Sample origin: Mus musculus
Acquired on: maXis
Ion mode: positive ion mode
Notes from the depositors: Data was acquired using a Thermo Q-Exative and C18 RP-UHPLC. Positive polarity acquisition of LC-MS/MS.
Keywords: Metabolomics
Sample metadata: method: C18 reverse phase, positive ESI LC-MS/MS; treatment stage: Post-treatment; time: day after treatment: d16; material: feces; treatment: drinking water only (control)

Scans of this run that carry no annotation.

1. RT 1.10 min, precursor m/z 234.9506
+++ (over 50%) at m/z 234.9501.
++ (15 to 50%) at m/z 84.0146 118.0018 120.0846 198.9270 216.9386 218.9445.
+ (up to 15%) at m/z 91.0567 93.0710 95.0878 98.9707 116.0512 129.0959 130.0463 130.0662 132.0786 134.9407 138.0926 138.9606 140.0360 145.0198 148.0398 150.0591 156.0996 164.9266 166.9686 167.9091 172.9568 180.9243 181.9172 183.9185 187.0827 190.0473 197.0502 204.9409 216.9831.

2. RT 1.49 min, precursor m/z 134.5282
+++ (over 50%) at m/z 107.0488.
+ (up to 15%) at m/z 89.0421 97.9549 108.0508 116.0427 116.9330 117.0535 119.0341.

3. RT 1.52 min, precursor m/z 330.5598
+++ (over 50%) at m/z 162.0541.
++ (15 to 50%) at m/z 202.0169 208.0602 246.0066 264.0178 282.0272.
+ (up to 15%) at m/z 107.0503 116.0705 134.0607 144.0434 162.0809 163.0576 172.0033 174.0223 184.0060 192.0344 200.0002 206.0089 210.0442 218.0079 220.0289 224.0223 236.0239 238.0390 244.9967 247.0086 256.0461 283.0295 291.0087 300.0351.

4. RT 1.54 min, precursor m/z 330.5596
+++ (over 50%) at m/z 162.0546.
++ (15 to 50%) at m/z 220.0284 246.0059 264.0168 282.0282.
+ (up to 15%) at m/z 134.0589 144.0441 163.0569 174.0201 184.0058 200.0020 202.0172 206.0119 208.0597 218.0108 224.0223 236.0221 238.0375 254.0331 256.0494.

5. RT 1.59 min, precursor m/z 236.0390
+++ (over 50%) at m/z 162.0545.
++ (15 to 50%) at m/z 116.0497 134.0598 144.0433 148.0384 202.0153 218.0084 220.0295.
+ (up to 15%) at m/z 89.0381 92.0468 117.0555 136.0746 146.0599 149.0434 163.0576 174.0228 184.0048 190.0499 192.0340 200.0001 206.0132 208.0256 210.0412 219.9678 224.0211 225.0295 234.0077.

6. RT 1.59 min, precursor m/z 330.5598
+++ (over 50%) at m/z 162.0548.
++ (15 to 50%) at m/z 264.0169 282.0282.
+ (up to 15%) at m/z 134.0596 144.0438 163.0580 184.0063 200.0005 202.0166 206.0119 208.0600 210.0436 218.0119 220.0276 224.0227 238.0384 246.0063 254.0329 256.0477.

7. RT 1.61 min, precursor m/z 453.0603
+++ (over 50%) at m/z 246.0073 264.0168 282.0280.
++ (15 to 50%) at m/z 162.0551 202.0175 220.0254 453.0579.
+ (up to 15%) at m/z 144.0423 174.0232 184.0037 190.0516 192.0302 199.9998 206.0138 218.0116 224.0244 230.0406 234.0079 236.0220 238.0398 244.1272 247.0096 249.1448 252.0162 254.0343 256.0492 265.0208 266.0250 273.0258 275.0203 283.0324 284.0306 300.0397 301.0428 347.0711 411.0768.

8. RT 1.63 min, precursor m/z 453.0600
+++ (over 50%) at m/z 246.0073 264.0172 282.0282.
++ (15 to 50%) at m/z 162.0547 202.0168 238.0393 247.0102 254.0324 256.0484 273.0222 283.0316 453.0584.
+ (up to 15%) at m/z 110.0739 116.0705 163.0573 174.0201 184.0030 193.0324 200.0006 206.0129 208.0607 210.0467 218.0099 220.0283 224.0238 230.0405 236.0220 242.0423 244.0615 248.0028 265.0198 300.0412 305.0343 365.0778 423.0111 439.0547.

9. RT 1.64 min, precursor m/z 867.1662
+++ (over 50%) at m/z 453.0601.
++ (15 to 50%) at m/z 454.0627 471.0696.
+ (up to 15%) at m/z 264.0161 282.0270 455.0638 472.0711.

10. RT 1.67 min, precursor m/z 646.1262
+++ (over 50%) at m/z 411.0757 437.0807 439.0711.
++ (15 to 50%) at m/z 393.0641 440.0724 457.0798.
+ (up to 15%) at m/z 162.0555 163.0589 190.0521 208.0627 230.0420 231.0481 250.0227 268.0410 344.0556 367.1010 383.0824 394.0686 395.0804 396.0781 412.0789 438.0842 439.1885 441.0809 454.0640 455.0914 458.0793 475.0923 644.0115.

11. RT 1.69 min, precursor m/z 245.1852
+++ (over 50%) at m/z 162.0549.
++ (15 to 50%) at m/z 144.0442 202.0163 206.0111 220.0270.
+ (up to 15%) at m/z 116.0498 134.0593 163.0576 172.0073 174.0207 184.0062 192.0324 200.0012 208.0271 210.0414 218.0112 224.0223 236.0209 238.0374.

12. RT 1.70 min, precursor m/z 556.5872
+++ (over 50%) at m/z 162.0552 208.0595 246.0078 264.0168 273.0217.
++ (15 to 50%) at m/z 163.0576 190.0497 274.0164 282.0289 301.1223 345.1482 347.0561 350.0408 352.0468 359.0365 453.0499 463.0169 491.0038 509.0108 527.0225.
+ (up to 15%) at m/z 87.0554 106.0626 145.0652 170.0668 170.8377 199.1762 220.0274 225.1286 252.0180 255.0042 275.0146 329.0457 359.2864 360.0331 481.0508 487.0911.

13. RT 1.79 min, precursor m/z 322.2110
+++ (over 50%) at m/z 151.1226 322.2083.
++ (15 to 50%) at m/z 107.0499 206.1113 234.1922 235.1763 236.2081 252.0414 278.2230 280.2035.
+ (up to 15%) at m/z 80.0715 100.0810 114.0893 117.9974 123.0848 126.0691 141.0281 149.0526 152.0650 157.1296 161.0410 188.0764 190.0457 213.0188 217.1208 218.0135 236.0132 239.0338 248.1150 256.0275 276.0002 278.2527 279.0869 279.2238 288.9667 293.9387.

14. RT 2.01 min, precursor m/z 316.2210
+++ (over 50%) at m/z 277.1278.
++ (15 to 50%) at m/z 140.0812 173.1246 230.0941 231.0776 233.1377 259.1165 278.9062 284.1137.
+ (up to 15%) at m/z 74.0025 86.0970 92.0477 93.0326 110.0717 125.9976 126.0691 129.1059 140.0501 150.0538 151.0639 162.0552 176.0577 180.1118 183.0978 187.1449 194.9901 202.0918 209.9832 222.0639 227.0897 228.0624 255.1584 257.1014 290.9063 295.9130 302.1220.

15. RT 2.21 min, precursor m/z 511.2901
+++ (over 50%) at m/z 511.2894.
++ (15 to 50%) at m/z 112.1105 200.0385 437.1994 438.2047.
+ (up to 15%) at m/z 101.0702 112.0874 129.1362 130.0826 130.1597 155.1180 168.0611 198.0909 203.2199 220.0246 246.9828 252.1110 255.1389 264.0222 282.0739 287.1044 288.9330 307.1061 325.3385 333.9503 339.9605 341.2423 358.1320 379.8816 380.0792 383.0266 419.8525 423.9686 434.1642 439.2258 450.8956.

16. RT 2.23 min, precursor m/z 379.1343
+++ (over 50%) at m/z 216.0860.
++ (15 to 50%) at m/z 110.0710 136.0760 204.0887 229.0942 230.1013 234.1226 240.0858 258.0955 286.0918 331.2127.
+ (up to 15%) at m/z 84.0456 99.0063 126.1227 130.0638 133.0675 177.0567 203.0811 212.0856 215.0802 217.0932 218.1037 225.0649 242.0310 246.0992 247.1082 270.2117 272.8815 280.1042 281.8803 308.3093 313.2098 319.1241 333.1261 377.1896 379.1312.

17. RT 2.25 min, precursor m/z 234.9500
+++ (over 50%) at m/z 234.9511.
++ (15 to 50%) at m/z 97.0656 110.0711 136.0857 168.9223 191.0896 198.9330.
+ (up to 15%) at m/z 99.9962 107.0555 107.0848 108.0607 108.0828 109.0730 121.9538 128.0455 134.0715 138.0692 138.9643 150.0640 150.0932 152.9489 164.9215 177.0620 180.9200 183.0720 191.9485 193.9976 200.9369 201.9240 202.0773 203.9329 204.9535 206.9711 208.9321 216.9412 231.9204.

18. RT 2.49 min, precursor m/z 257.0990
+++ (over 50%) at m/z 146.0608.
++ (15 to 50%) at m/z 80.0519 128.0480 130.0620 168.0500 184.0050 202.0167 220.0291 220.1685 222.0448 236.9460 238.0361 238.1787 248.0212 257.1002.
+ (up to 15%) at m/z 95.0607 96.0829 102.0177 121.0662 124.0593 145.9693 146.0318 147.0401 151.0062 151.0298 154.0490 154.0843 174.0303 178.0500 181.0387 182.0158 190.0253 217.9945 218.9407 231.0643 234.9498.

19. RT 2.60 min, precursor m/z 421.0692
+++ (over 50%) at m/z 230.0119 248.0214 266.0328.
++ (15 to 50%) at m/z 110.0702 146.0595 174.0524 186.0216 202.0173 204.0336 220.0261 249.0291 257.0261 284.0428 421.0710.
+ (up to 15%) at m/z 126.0545 129.1005 147.0653 148.0794 150.0859 156.0836 183.0452 184.0036 222.0438 227.0449 227.1215 230.0804 231.0148 238.0397 240.1143 245.1306 247.1078 255.1028 259.0969 267.0391 296.1311 298.1252.

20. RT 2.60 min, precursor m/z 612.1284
+++ (over 50%) at m/z 230.0138 266.0330 421.0698.
++ (15 to 50%) at m/z 146.0579 248.0235 267.0329 284.0440 422.0739 439.0773.
+ (up to 15%) at m/z 95.0890 110.0688 116.0711 129.1041 148.0616 182.0513 211.0852 214.7984 225.1169 230.0874 246.1214 249.0265 257.0262 276.0070 277.1178 357.1509 361.0674 380.0900 380.1956 403.1382 405.0203 408.1952 420.1328 421.0063 440.0847 453.0640 505.2106.

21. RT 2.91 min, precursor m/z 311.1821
+++ (over 50%) at m/z 311.1822.
++ (15 to 50%) at m/z 98.9740 121.0686 129.1018 137.0597 176.0767 177.0620 183.1150 195.0595 200.0397 209.0805 263.1609 271.0468 293.1724 299.1491.
+ (up to 15%) at m/z 86.0976 91.0530 95.0898 103.0524 124.0859 127.0778 132.0330 132.0832 145.1563 149.0660 151.0104 158.0561 188.0648 199.1118 204.0681 205.0206 212.0712 224.1634 257.0876 272.1366 279.1401.

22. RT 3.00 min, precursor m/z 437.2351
+++ (over 50%) at m/z 437.2346.
+ (up to 15%) at m/z 81.0440 84.0821 86.0989 91.0568 107.0494 110.0708 130.0622 136.0755 138.0591 156.0779 156.1011 165.0977 177.0925 182.0965 183.1145 207.0989 209.0748 213.1176 223.0635 241.0362 241.0918 253.1324 255.0624 266.0916 269.1041 278.1274 281.0708 287.1154 289.1218 305.1227 314.1575 320.1423 351.1336 381.2158 405.2284.

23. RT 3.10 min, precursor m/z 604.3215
+++ (over 50%) at m/z 206.1165 454.2687 520.2800.
++ (15 to 50%) at m/z 150.0902 180.1016 207.1199 263.1731 275.1735 277.1918 289.1890 455.2764 521.2834 550.2930 604.3203.
+ (up to 15%) at m/z 84.0818 151.0943 162.0898 181.1049 198.1145 205.1313 216.1241 220.1324 234.1316 239.0880 288.2036 366.2188 367.2009 384.2261 385.2247 402.2394 425.2413 442.2726 532.2806 551.2955 568.3054 586.3134.

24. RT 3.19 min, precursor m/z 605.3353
+++ (over 50%) at m/z 244.1275.
++ (15 to 50%) at m/z 187.1428 215.1376 236.1128 245.1268 295.1650 391.1927.
+ (up to 15%) at m/z 86.0989 110.0692 116.0700 120.0797 130.0490 136.0718 147.0753 185.1353 188.1434 206.1164 211.1425 216.1429 229.1506 265.1522 269.1483 279.1266 296.1687 297.1458 313.1781 323.1585 331.1838 341.1662 349.1967 362.2050 377.1869 378.1955 406.2346 425.2425 436.2388.

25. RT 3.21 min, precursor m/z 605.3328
+++ (over 50%) at m/z 187.1441 236.1103 244.1284.
++ (15 to 50%) at m/z 84.0815 120.0793 136.0766 147.0753 180.1053 215.1384 218.1014 229.1566 237.1173 245.1301 279.1318 295.1575 299.1375 313.1743 331.1868 341.1695 349.1942 350.1998 359.1844 377.1922 392.1934 399.1541 406.2315.
+ (up to 15%) at m/z 86.0973 206.1188 217.1337 235.1085 265.1561 269.1593 280.1315 391.1939 436.2402 521.1830.

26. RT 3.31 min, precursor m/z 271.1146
+++ (over 50%) at m/z 271.1142.
++ (15 to 50%) at m/z 72.0709 86.0955 95.0665 97.0386 98.0198 105.0681 107.0518 107.0881 116.0770 120.0829 130.0622 130.0849 133.0239 133.0698 133.1065 133.9702 136.0715 139.0826 150.0421 155.0898 162.0748 172.0143 176.0662 187.0291 188.0356 194.9430 195.9296 196.0202 199.9975 206.1180 227.0710 231.0666 238.1821 246.0777 269.1409.

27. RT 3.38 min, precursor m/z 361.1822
+++ (over 50%) at m/z 289.1606.
++ (15 to 50%) at m/z 361.1811.
+ (up to 15%) at m/z 120.0805 130.0656 137.0618 149.0588 163.0537 163.0724 184.0282 185.0733 213.0857 281.0866 290.1656 312.1188 313.1992 359.1948.

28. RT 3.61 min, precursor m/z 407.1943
+++ (over 50%) at m/z 407.1923.
++ (15 to 50%) at m/z 202.0809.
+ (up to 15%) at m/z 100.0218 100.0763 105.0706 116.0743 117.0708 120.0807 131.0876 132.0831 136.0578 149.1271 159.0453 161.0916 172.1083 178.0859 182.0874 219.0203 227.1244 242.0806 253.0813 262.1154 269.1497 271.0392 292.1659 305.2037 312.1506 322.2373 325.1482 325.1978 327.1701 333.1868 335.1628 341.2448 359.0659 405.2476.

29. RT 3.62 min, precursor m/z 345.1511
+++ (over 50%) at m/z 273.1307 345.1518.
+ (up to 15%) at m/z 107.0890 109.0676 110.0709 113.0746 116.0727 120.0791 123.0849 133.0630 136.0784 137.0411 161.0974 162.0577 170.0670 174.0357 184.0924 189.0789 189.1250 199.1119 200.0246 209.0165 215.0928 215.1248 220.0446 225.0358 240.1297 258.0995 261.1026 265.0798 267.0693 274.1361 283.1025 287.1476 299.1695 309.0985.

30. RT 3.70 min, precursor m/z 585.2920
+++ (over 50%) at m/z 166.0494.
++ (15 to 50%) at m/z 295.1650 585.2915.
+ (up to 15%) at m/z 108.0451 120.0795 122.0571 126.0557 138.0546 167.0543 181.0966 187.1438 251.1366 279.1331 296.1654 541.2640.

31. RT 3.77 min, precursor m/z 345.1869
+++ (over 50%) at m/z 273.1661 345.1867.
+ (up to 15%) at m/z 274.1677.

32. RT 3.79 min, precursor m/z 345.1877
+++ (over 50%) at m/z 273.1664 345.1872.
+ (up to 15%) at m/z 274.1693.

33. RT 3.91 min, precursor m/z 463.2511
+++ (over 50%) at m/z 391.2299 463.2495.
++ (15 to 50%) at m/z 392.2320.
+ (up to 15%) at m/z 120.0827 125.1022 146.0583 147.1155 193.1006 199.1078 201.1665 391.2847 450.1717 451.1749 461.2974.

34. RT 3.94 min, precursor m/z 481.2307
+++ (over 50%) at m/z 481.2292.
++ (15 to 50%) at m/z 110.0720.
+ (up to 15%) at m/z 87.1038 93.9496 119.0872 120.0787 156.0768 173.0974 177.0533 195.1180 197.1309 203.1464 206.0867 209.1289 217.1288 229.1542 244.1034 261.1544 263.1099 265.0765 272.1125 277.0946 277.2238 302.7013 323.1733 363.1788 365.1775 365.2172 371.2215 384.1646 461.1353 461.2637 465.1974 466.2945 478.2365 479.3090.

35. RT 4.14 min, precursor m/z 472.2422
+++ (over 50%) at m/z 180.1015.
++ (15 to 50%) at m/z 229.0742 247.0840 347.1583 351.1817 369.1913.
+ (up to 15%) at m/z 110.0725 117.0707 124.0744 138.0913 168.0649 179.1023 181.1052 189.0783 206.1220 209.1371 211.0638 243.0889 269.1026 303.1703 304.1682 323.1952 331.1553 333.1716 345.1431 348.1620 349.1624 352.1840 353.1756 370.1943 387.2064 417.8019 433.1566 451.1680 452.1681 469.3116.

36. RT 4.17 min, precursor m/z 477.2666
+++ (over 50%) at m/z 405.2452 477.2662.
++ (15 to 50%) at m/z 406.2462.
+ (up to 15%) at m/z 137.0604 229.0720 253.1162 287.1169 333.1701 351.1845 352.1907 369.1955 387.0746 407.2487 419.2549 433.1555 475.2762.

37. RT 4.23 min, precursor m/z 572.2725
+++ (over 50%) at m/z 572.2722.
+ (up to 15%) at m/z 106.0506 110.0719 137.0616 153.0891 160.0480 170.0826 177.0576 196.7764 205.1613 206.1180 211.1314 213.1169 237.1635 239.1572 243.1476 250.1389 265.1800 283.1000 284.1533 293.1112 297.1206 315.1078 320.0936 325.1083 365.1673 373.1083 377.1704 431.2656 442.2933 444.2256 461.1992 491.2874 494.1899 534.2587 557.2648.

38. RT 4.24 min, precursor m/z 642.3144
+++ (over 50%) at m/z 642.3137.
+ (up to 15%) at m/z 84.0821 107.0519 135.1155 136.0746 137.0612 177.0502 181.0484 187.0817 197.1223 217.0854 230.0803 231.0674 233.0845 307.1004 319.1167 324.2279 331.1659 349.1613 356.1784 367.1837 389.2573 403.2138 425.2309 439.2867 445.2460 449.1994 451.1608 493.0722 509.1233 541.6821 547.3868 553.0724 565.3981 623.2657 639.3674.

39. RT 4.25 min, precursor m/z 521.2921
+++ (over 50%) at m/z 449.2723 521.2930.
++ (15 to 50%) at m/z 450.2747.
+ (up to 15%) at m/z 107.0840 130.0871 147.1173 157.0972 160.1241 186.1322 197.1315 203.1436 241.1600 243.0864 270.1496 277.1895 283.0810 357.1382 378.1536 424.2921 437.3015 451.2748 465.1994 494.7157 519.2883 519.3250.

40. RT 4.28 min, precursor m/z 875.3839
+++ (over 50%) at m/z 875.3831.
+ (up to 15%) at m/z 84.0820 100.0217 129.1012 144.0853 147.1127 207.0643 211.1412 215.1522 249.0711 263.1306 267.1690 268.1678 296.2029 318.0932 335.2285 369.2160 371.2532 387.1365 397.2577 399.1025 432.1371 434.3151 446.1803 447.2686 448.2682 461.1778 479.2184 515.1734 519.6920 615.2982 622.7916 625.7152 698.2966 738.1708 873.3742.
